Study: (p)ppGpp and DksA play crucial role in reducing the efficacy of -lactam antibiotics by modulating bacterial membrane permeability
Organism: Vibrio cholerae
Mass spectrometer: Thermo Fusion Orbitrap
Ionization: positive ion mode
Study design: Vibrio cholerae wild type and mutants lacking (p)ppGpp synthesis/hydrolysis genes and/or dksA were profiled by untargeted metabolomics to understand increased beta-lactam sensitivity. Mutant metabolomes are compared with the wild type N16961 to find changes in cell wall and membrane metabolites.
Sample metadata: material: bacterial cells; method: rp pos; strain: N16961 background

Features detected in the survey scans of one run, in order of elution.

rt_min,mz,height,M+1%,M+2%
11.30,763.5938,1.6e4,-,-
11.30,690.7121,1.3e4,-,-
11.30,172.7530,1.3e4,-,-
11.30,732.5156,9.2e3,-,-
11.30,508.5815,8.5e3,-,-
11.30,355.0027,7.6e3,-,-
11.30,735.5660,7.3e3,-,-
11.30,88.0839,6.5e3,-,-
11.33,377.3263,4.0e4,-,-
11.33,663.4656,3.7e4,-,-
11.33,690.2934,3.2e4,37,-
11.33,457.3136,3.0e4,-,-
11.33,597.4578,2.9e4,39,-
11.33,702.5342,2.7e4,-,-
11.33,496.3848,2.7e4,-,-
11.33,452.3585,2.7e4,-,-
11.33,540.4107,2.6e4,-,-
11.33,404.3738,2.5e4,-,-
11.33,387.3471,2.3e4,-,-
11.33,501.3395,2.1e4,-,-
11.33,355.2819,1.9e4,-,-
11.33,707.4902,1.7e4,-,-
11.33,641.4821,1.6e4,-,-
11.33,774.4570,1.5e4,44,-
11.33,691.7385,1.4e4,-,-
11.33,751.5185,1.3e4,-,-
11.33,350.3267,1.2e4,-,-
11.33,372.2184,1.1e4,-,-
11.33,371.7193,9.5e3,-,-
11.33,374.2186,9.4e3,-,-
11.33,685.5092,9.0e3,-,-
11.36,413.2875,3.0e4,-,-
11.36,408.3320,2.7e4,-,-
11.36,291.1956,2.6e4,-,-
11.36,452.5192,2.2e4,-,-
11.36,179.0703,1.7e4,-,-
11.36,472.8351,1.3e4,-,-
11.36,102.0995,1.2e4,-,-
11.36,366.2352,1.1e4,-,-
11.36,221.1900,7.2e3,-,-
11.36,327.2015,6.1e3,-,-
11.36,826.6085,5.2e3,-,-
11.39,706.5010,3.9e4,36,-
11.39,378.3347,2.2e4,-,-
11.39,597.5205,7.3e3,-,-
11.39,152.1619,6.7e3,-,-
11.42,356.3161,1.9e4,-,-
11.42,543.8911,1.1e4,-,-
11.42,537.2106,1.0e4,-,-
11.42,285.2214,9.5e3,-,-
11.45,715.0011,1.9e4,-,-
11.45,724.4989,1.3e4,-,-
11.45,730.4754,1.3e4,114,-
11.45,774.5268,9.4e3,-,-
11.48,475.2820,2.0e4,-,-
11.48,548.4754,9.2e3,-,-
11.48,376.2596,7.6e3,-,-
11.51,120.9807,1.6e4,-,-
11.51,467.2442,1.3e4,-,-
11.51,537.8786,1.3e4,-,-
11.51,662.4762,1.2e4,-,-
11.51,273.2424,8.1e3,-,-
11.54,368.4251,2.2e4,-,-
11.54,370.7483,1.5e4,-,-
11.54,515.8653,1.4e4,-,-
11.57,625.5513,2.6e4,43,-
11.57,275.2370,2.1e4,-,-
11.57,721.6476,2.1e4,-,-
11.57,711.4523,2.0e4,-,-
11.57,312.3262,1.3e4,-,-
11.57,371.2500,1.2e4,-,-
11.57,716.7463,1.1e4,-,-
11.57,730.4998,9.7e3,-,-
11.57,136.9541,8.2e3,-,-
11.57,712.4440,8.1e3,-,-
11.57,385.2261,7.9e3,-,-
11.60,670.4675,2.3e4,52,-
11.60,482.3242,2.1e4,-,-
11.60,447.3467,1.0e4,-,-
11.63,325.2050,3.5e4,-,-
11.63,363.2486,3.5e4,-,-
11.63,496.8621,3.5e4,81,-
11.63,309.2274,3.5e4,-,-
11.63,323.2067,3.2e4,-,-
11.63,360.3239,2.9e4,29,-
11.63,311.1515,2.8e4,-,-
11.63,355.2329,2.8e4,-,-
11.63,340.1695,2.7e4,-,-
11.63,492.3447,2.7e4,-,-
11.63,704.4872,2.1e4,32,-
11.63,674.4748,1.7e4,-,-
11.63,743.9826,1.6e4,74,-
11.63,663.4533,1.2e4,-,-
11.63,716.7669,9.1e3,-,-
11.63,663.4793,6.6e3,-,-
11.63,628.5510,6.5e3,-,-
11.66,530.4315,2.8e4,-,-
11.66,727.5074,2.6e4,98,-
11.66,399.3470,1.5e4,-,-
11.66,742.5253,1.4e4,-,-
11.66,421.3289,1.1e4,-,-
11.66,319.1419,1.0e4,-,-
11.69,477.2928,1.5e4,-,-
11.69,382.3316,1.3e4,-,-
11.69,816.4472,1.1e4,-,-
11.69,499.2747,1.1e4,-,-
11.69,589.5192,9.3e3,-,-
11.69,710.4726,8.1e3,-,-
11.69,203.1430,6.8e3,-,-
11.72,287.2369,2.5e4,-,-
11.72,354.3367,2.0e4,-,-
11.72,379.7348,1.8e4,-,-
11.72,464.3735,1.6e4,-,-
11.72,551.5038,1.4e4,-,-
11.72,336.6992,1.1e4,-,-
11.72,730.4751,8.7e3,-,-
11.72,311.2577,6.4e3,-,-
11.75,766.5591,3.7e4,49,-
11.75,603.5348,2.6e4,47,-
11.75,371.2592,2.1e4,-,-
11.75,552.3530,1.9e4,-,-
11.75,429.2402,1.5e4,-,-
11.75,797.5306,1.5e4,60,-
11.75,475.2368,1.3e4,-,-
11.75,750.0116,1.3e4,80,-
11.75,672.5259,1.1e4,-,-
11.75,725.5205,9.8e3,-,-
11.75,741.4683,8.0e3,-,-
11.75,783.5146,7.9e3,-,-
11.75,715.5062,7.9e3,-,-
11.75,776.5517,7.7e3,-,-
11.75,259.0664,7.4e3,-,-
11.78,584.4732,2.8e4,-,-
11.78,545.4022,2.8e4,-,-
11.78,750.5364,2.4e4,-,-
11.78,363.7228,2.3e4,-,-
11.78,647.4647,1.9e4,-,-
11.78,628.4995,1.9e4,-,-
11.78,589.4286,1.8e4,-,-
11.78,537.5355,1.8e4,-,-
11.78,767.5396,1.1e4,-,-
11.78,267.0327,1.0e4,-,-
11.78,413.3626,8.3e3,-,-
11.78,349.1809,7.9e3,-,-
11.78,495.4411,7.6e3,-,-
11.78,722.5505,7.5e3,-,-
11.81,540.4470,3.9e4,31,-
11.81,501.3762,3.8e4,-,-
11.81,452.3946,3.6e4,39,-
11.81,413.3238,3.3e4,-,-
11.81,754.4787,2.7e4,50,-
11.81,485.8429,2.6e4,64,-
11.81,408.3684,2.6e4,-,-
11.81,391.3418,1.9e4,-,-
11.81,751.9999,1.8e4,79,-
11.81,724.9776,1.7e4,70,-
11.81,479.3943,1.6e4,-,-
11.81,369.2975,1.6e4,-,-
11.81,416.7454,1.6e4,-,-
11.81,435.3682,1.6e4,-,-
11.81,523.4204,1.5e4,-,-
11.81,386.7326,1.5e4,-,-
11.81,792.5746,1.2e4,-,-
11.81,750.9929,1.2e4,79,-
11.81,388.3423,9.3e3,-,-
11.81,340.3575,7.9e3,-,-
11.81,552.5073,7.0e3,-,-
11.84,391.7541,3.8e4,54,-
11.84,723.9963,2.4e4,-,-
11.84,678.4702,1.9e4,-,-
11.84,120.0198,1.8e4,-,-
11.84,256.1600,1.3e4,-,-
11.84,709.9821,1.2e4,-,-
11.84,728.4632,9.8e3,-,-
11.84,154.9647,9.1e3,-,-
11.84,757.4980,8.6e3,-,-
11.84,628.2666,8.3e3,-,-
11.84,81.0171,7.4e3,-,-
11.84,380.7428,6.7e3,-,-
11.87,749.5334,4.0e4,-,-
11.87,800.4748,3.8e4,42,-
11.87,419.7144,1.8e4,-,-
11.87,422.2041,1.7e4,-,-
11.87,775.5482,1.7e4,-,-
11.87,766.5354,1.5e4,-,-
11.87,786.4667,1.4e4,-,-
11.87,180.9842,1.4e4,-,-
11.87,775.4206,1.2e4,-,-
11.87,756.4952,1.0e4,-,-
11.87,358.7307,9.4e3,-,-
11.87,784.4973,9.4e3,-,-
11.87,824.4415,9.1e3,-,-
11.87,88.0839,6.8e3,-,-
11.90,706.5020,3.8e4,44,-
11.90,760.4856,2.6e4,40,-
11.90,805.4541,2.2e4,49,-
11.90,787.4796,1.9e4,35,-
11.90,790.4468,1.9e4,67,-
11.90,103.0067,1.5e4,-,-
11.90,802.4911,1.4e4,-,-
